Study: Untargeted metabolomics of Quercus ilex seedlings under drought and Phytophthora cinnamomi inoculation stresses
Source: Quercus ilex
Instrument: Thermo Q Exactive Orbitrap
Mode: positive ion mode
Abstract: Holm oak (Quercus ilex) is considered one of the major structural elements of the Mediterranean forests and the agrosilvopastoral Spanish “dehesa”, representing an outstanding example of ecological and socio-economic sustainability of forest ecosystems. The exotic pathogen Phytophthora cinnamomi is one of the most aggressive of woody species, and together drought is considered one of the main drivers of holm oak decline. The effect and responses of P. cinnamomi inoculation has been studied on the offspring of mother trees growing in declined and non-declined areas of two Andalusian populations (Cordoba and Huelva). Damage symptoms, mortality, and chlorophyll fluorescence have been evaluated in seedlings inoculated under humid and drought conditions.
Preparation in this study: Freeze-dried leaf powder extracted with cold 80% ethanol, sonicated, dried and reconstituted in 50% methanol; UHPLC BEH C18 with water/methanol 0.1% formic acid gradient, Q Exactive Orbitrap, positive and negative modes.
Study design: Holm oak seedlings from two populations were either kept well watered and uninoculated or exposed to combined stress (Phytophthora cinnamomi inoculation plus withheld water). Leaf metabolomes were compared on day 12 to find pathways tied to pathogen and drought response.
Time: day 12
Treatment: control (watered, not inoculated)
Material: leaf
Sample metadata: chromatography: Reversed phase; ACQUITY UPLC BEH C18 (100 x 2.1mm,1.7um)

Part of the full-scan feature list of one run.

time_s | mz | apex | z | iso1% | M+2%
429 | 947.407 | 2.4e7 | 1 | 47 | 16
429 | 123.117 | 1.6e7 | 1 | 10 | -
432 | 469.204 | 3.2e7 | 1 | 23 | 2
432 | 116.986 | 3.9e7 | - | - | -
436 | 471.219 | 2.5e7 | 1 | 24 | 2
436 | 293.135 | 1.6e7 | 1 | 16 | 2
436 | 123.117 | 2.2e7 | 1 | 10 | -
436 | 209.114 | 2.5e8 | 1 | 11 | -
436 | 187.132 | 1.0e8 | 1 | 11 | -
436 | 109.101 | 9.0e7 | 1 | 9 | -
436 | 169.122 | 7.5e7 | 1 | 11 | -
436 | 271.085 | 1.6e7 | 1 | 12 | -
437 | 229.083 | 2.8e7 | 1 | 12 | -
442 | 499.214 | 1.6e7 | 1 | 23 | 4
446 | 116.986 | 4.6e7 | - | - | -
449 | 353.156 | 8.3e7 | 1 | 18 | 2
449 | 487.214 | 1.8e7 | 1 | 23 | 4
453 | 245.078 | 2.7e7 | 1 | 13 | -
455 | 339.177 | 1.5e7 | 1 | 17 | 2
457 | 221.114 | 1.6e7 | 1 | 12 | -
461 | 158.154 | 2.2e7 | 1 | 10 | -
467 | 385.292 | 1.3e7 | 1 | 23 | 3
473 | 266.172 | 1.3e7 | 1 | 14 | -
477 | 282.204 | 1.3e7 | 1 | 15 | -
485 | 183.080 | 3.9e7 | 1 | 14 | 1
490 | 355.245 | 1.4e7 | 1 | 20 | 2
493 | 673.391 | 1.4e7 | 1 | 37 | 10
497 | 531.349 | 1.6e7 | 1 | 29 | 5
508 | 847.183 | 1.7e7 | 1 | 45 | 14
508 | 825.201 | 1.3e7 | 1 | 50 | 16
513 | 369.297 | 1.6e7 | 1 | 21 | 3
515 | 337.068 | 1.3e7 | 1 | 17 | 3
517 | 847.183 | 1.4e7 | 1 | 49 | 14
518 | 239.161 | 2.3e7 | 1 | 13 | 1
520 | 84.959 | 1.3e7 | - | - | -
520 | 214.253 | 1.9e7 | 1 | 15 | 1
522 | 116.986 | 7.5e7 | - | - | -
525 | 437.193 | 2.1e8 | 1 | 26 | 4
525 | 415.211 | 1.4e8 | 1 | 26 | 4
525 | 432.238 | 1.2e8 | 1 | 25 | 4
525 | 149.096 | 7.8e7 | 1 | 10 | 1
525 | 851.396 | 3.6e7 | 1 | 52 | 16
525 | 453.166 | 1.6e7 | 1 | 29 | 6
525 | 846.440 | 1.4e7 | 1 | 49 | 16
528 | 230.247 | 7.5e7 | 1 | 15 | 1
531 | 819.449 | 1.7e7 | 1 | 45 | 13
531 | 453.335 | 1.5e7 | 1 | 33 | 6
533 | 84.959 | 1.4e7 | - | - | -
533 | 116.986 | 7.8e7 | - | - | -
536 | 299.161 | 6.6e7 | 1 | 18 | 2
536 | 221.117 | 2.4e7 | 1 | 14 | -
536 | 294.206 | 2.1e7 | 1 | 18 | 2
536 | 819.449 | 1.8e7 | 1 | 47 | 12
536 | 453.335 | 1.7e7 | 1 | 31 | 5
538 | 437.193 | 3.9e7 | 1 | 26 | 4
540 | 673.391 | 3.7e7 | 1 | 39 | 10
540 | 453.335 | 1.5e7 | 1 | 34 | 5
540 | 304.299 | 8.3e8 | 1 | 22 | 2
542 | 84.959 | 1.4e7 | - | - | -
542 | 383.276 | 2.0e7 | 1 | 23 | 3
545 | 84.959 | 1.4e7 | - | - | -
545 | 673.391 | 3.8e7 | 1 | 41 | 10
545 | 453.335 | 1.7e7 | 1 | 30 | 5
553 | 84.959 | 1.6e7 | - | - | -
556 | 511.338 | 1.3e7 | 1 | 33 | 6
557 | 84.959 | 1.6e7 | - | - | -
560 | 84.959 | 1.7e7 | - | - | -
563 | 116.986 | 9.5e7 | - | - | -
566 | 301.141 | 6.3e7 | 1 | 16 | 2
566 | 258.279 | 3.4e7 | 1 | 17 | 1
566 | 279.159 | 2.0e7 | 1 | 17 | 1
566 | 149.012 | 1.1e8 | - | - | -
567 | 345.203 | 2.3e7 | 1 | 19 | 2
568 | 335.125 | 8.1e7 | 1 | 21 | 2
568 | 313.143 | 2.5e7 | 1 | 21 | 2
570 | 149.023 | 9.0e7 | 1 | 10 | 1
570 | 301.140 | 5.4e8 | 1 | 17 | 2
570 | 279.159 | 1.9e8 | 1 | 18 | 2
570 | 579.292 | 4.9e7 | 1 | 34 | 7
570 | 205.086 | 3.7e7 | 1 | 13 | -
570 | 163.039 | 3.2e7 | 1 | 9 | -
570 | 181.049 | 2.8e7 | 1 | 10 | -
571 | 84.959 | 1.9e7 | 1 | 2 | -
573 | 332.331 | 1.2e8 | 1 | 24 | 3
576 | 320.255 | 2.6e7 | 1 | 19 | 2
576 | 84.959 | 1.7e7 | - | - | -
576 | 200.201 | 1.3e7 | 1 | 12 | -
576 | 149.023 | 1.3e7 | - | - | -
576 | 317.208 | 3.5e7 | 1 | 20 | 2
576 | 277.216 | 2.9e7 | 1 | 19 | 2
577 | 84.959 | 1.7e7 | - | - | -
581 | 318.240 | 2.3e7 | 1 | 20 | 2
582 | 84.959 | 1.7e7 | - | - | -
582 | 326.378 | 1.7e7 | 1 | 23 | 3
584 | 320.256 | 4.2e7 | 1 | 19 | 2
584 | 280.263 | 1.3e7 | 1 | 18 | 2
584 | 315.193 | 1.9e7 | 1 | 18 | 2
585 | 295.188 | 6.8e7 | 1 | 16 | 1
585 | 273.206 | 1.8e7 | 1 | 16 | -
586 | 84.959 | 1.7e7 | - | - | -
586 | 269.208 | 1.8e7 | 1 | 15 | 1
588 | 309.203 | 2.2e7 | 1 | 17 | 2
589 | 248.198 | 5.8e7 | 1 | 14 | 1
589 | 226.216 | 3.9e7 | 1 | 15 | 1
593 | 84.959 | 1.9e7 | - | - | -
595 | 699.355 | 4.5e7 | 1 | 36 | 9
595 | 353.268 | 1.6e7 | 1 | 23 | 3
595 | 358.164 | 1.5e7 | 2 | 36 | -
597 | 360.362 | 3.7e7 | 1 | 26 | 4
597 | 329.208 | 4.6e7 | 1 | 21 | 2
599 | 84.959 | 1.7e7 | 1 | 1 | -
600 | 320.255 | 1.5e7 | 1 | 20 | 2
601 | 699.355 | 3.6e7 | 1 | 35 | 9
601 | 353.268 | 1.4e7 | 1 | 23 | 3
601 | 84.959 | 1.7e7 | - | - | -
601 | 321.240 | 3.5e7 | 1 | 20 | 2
601 | 281.247 | 1.4e7 | 1 | 19 | -
605 | 537.303 | 8.3e7 | 1 | 30 | 6
605 | 353.268 | 1.6e7 | 1 | 22 | 3
606 | 84.959 | 1.8e7 | - | - | -
607 | 116.986 | 1.1e8 | - | - | -
610 | 537.303 | 9.6e7 | 1 | 29 | 6
610 | 353.268 | 1.8e7 | 1 | 24 | 2
612 | 463.266 | 1.7e7 | 1 | 27 | 4
612 | 250.214 | 1.6e8 | 1 | 15 | 1
612 | 228.232 | 1.6e8 | 1 | 15 | 1
614 | 352.245 | 1.8e7 | 1 | 19 | 2
614 | 300.229 | 1.3e8 | 1 | 18 | 2
614 | 278.247 | 4.8e7 | 1 | 19 | 2
614 | 84.959 | 1.8e7 | - | - | -
615 | 388.393 | 1.1e8 | 1 | 29 | 4
617 | 84.959 | 2.0e7 | - | - | -
618 | 375.250 | 1.8e7 | 1 | 22 | 3
619 | 84.959 | 1.9e7 | - | - | -
619 | 352.245 | 2.1e7 | 1 | 20 | 7
620 | 276.229 | 5.9e8 | 1 | 17 | 1
620 | 254.247 | 4.3e8 | 1 | 17 | 1
620 | 338.199 | 2.3e7 | 1 | 18 | 2
620 | 529.469 | 2.1e7 | 1 | 37 | 6
622 | 264.229 | 4.2e7 | 1 | 16 | 1
622 | 242.247 | 3.9e7 | 1 | 16 | 1
623 | 375.250 | 4.9e7 | 1 | 22 | 3
625 | 297.240 | 2.0e7 | 1 | 18 | -
625 | 337.234 | 1.9e7 | 1 | 17 | 2
625 | 341.266 | 1.3e7 | 1 | 18 | -
626 | 116.986 | 1.2e8 | - | - | -
627 | 264.229 | 2.2e7 | 1 | 15 | -
627 | 242.247 | 1.5e7 | 1 | 15 | -
629 | 364.215 | 3.0e7 | 1 | 21 | 3
629 | 318.219 | 1.3e7 | 1 | 23 | 7
629 | 302.245 | 9.1e8 | 1 | 19 | 2
629 | 280.263 | 5.3e8 | 1 | 19 | 2
629 | 263.237 | 2.6e7 | 1 | 19 | 2
629 | 559.519 | 1.5e7 | 1 | 42 | 7
629 | 581.501 | 1.3e7 | 1 | 37 | 8
629 | 87.080 | 3.6e7 | - | - | -
630 | 355.281 | 2.0e7 | 1 | 22 | 3
630 | 149.012 | 1.5e8 | - | - | -
630 | 399.307 | 2.1e7 | 1 | 25 | 3
630 | 443.333 | 1.9e7 | 1 | 24 | 3
632 | 290.245 | 8.2e7 | 1 | 17 | 2
632 | 268.263 | 5.9e7 | 1 | 17 | 1
632 | 87.080 | 3.8e7 | - | - | -
632 | 84.959 | 1.9e7 | - | - | -
633 | 337.271 | 3.7e8 | 1 | 21 | 2
633 | 297.278 | 1.0e8 | 1 | 21 | 2
634 | 481.364 | 3.1e7 | 1 | 32 | 5
636 | 377.265 | 2.4e7 | 1 | 23 | 3
636 | 278.245 | 1.6e7 | 1 | 16 | -
637 | 84.959 | 1.9e7 | - | - | -
638 | 116.986 | 1.2e8 | - | - | -
638 | 84.959 | 2.0e7 | - | - | -
639 | 278.245 | 2.6e8 | 1 | 17 | 1
639 | 256.263 | 1.8e8 | 1 | 17 | 1
640 | 116.986 | 1.2e8 | - | - | -
640 | 84.959 | 2.1e7 | - | - | -
641 | 481.365 | 7.3e7 | 1 | 32 | 5
641 | 87.080 | 4.9e7 | - | - | -
642 | 87.080 | 4.5e7 | - | - | -
642 | 101.096 | 2.2e7 | 1 | 8 | -
642 | 84.959 | 2.1e7 | - | - | -
643 | 87.080 | 5.5e7 | - | - | -
644 | 304.260 | 2.1e9 | 1 | 19 | 2
644 | 282.279 | 1.7e9 | 1 | 19 | 2
644 | 585.532 | 1.2e8 | 1 | 41 | 9
644 | 563.550 | 9.1e7 | 1 | 40 | 8
644 | 366.231 | 6.3e7 | 1 | 19 | 2
644 | 372.248 | 2.3e7 | 1 | 20 | 2
644 | 265.252 | 1.4e7 | 1 | 21 | -
644 | 320.234 | 1.3e7 | 1 | 21 | 8
646 | 353.266 | 4.0e7 | 1 | 20 | 3
646 | 270.279 | 1.8e7 | 1 | 17 | -
647 | 292.261 | 2.7e7 | 1 | 19 | 2
648 | 84.959 | 2.0e7 | - | - | -
648 | 90.976 | 1.3e7 | - | - | -
649 | 379.281 | 2.0e7 | 1 | 22 | 3
651 | 87.080 | 5.6e7 | - | - | -
651 | 84.959 | 2.1e7 | - | - | -
654 | 87.080 | 5.5e7 | - | - | -
658 | 84.959 | 2.2e7 | - | - | -
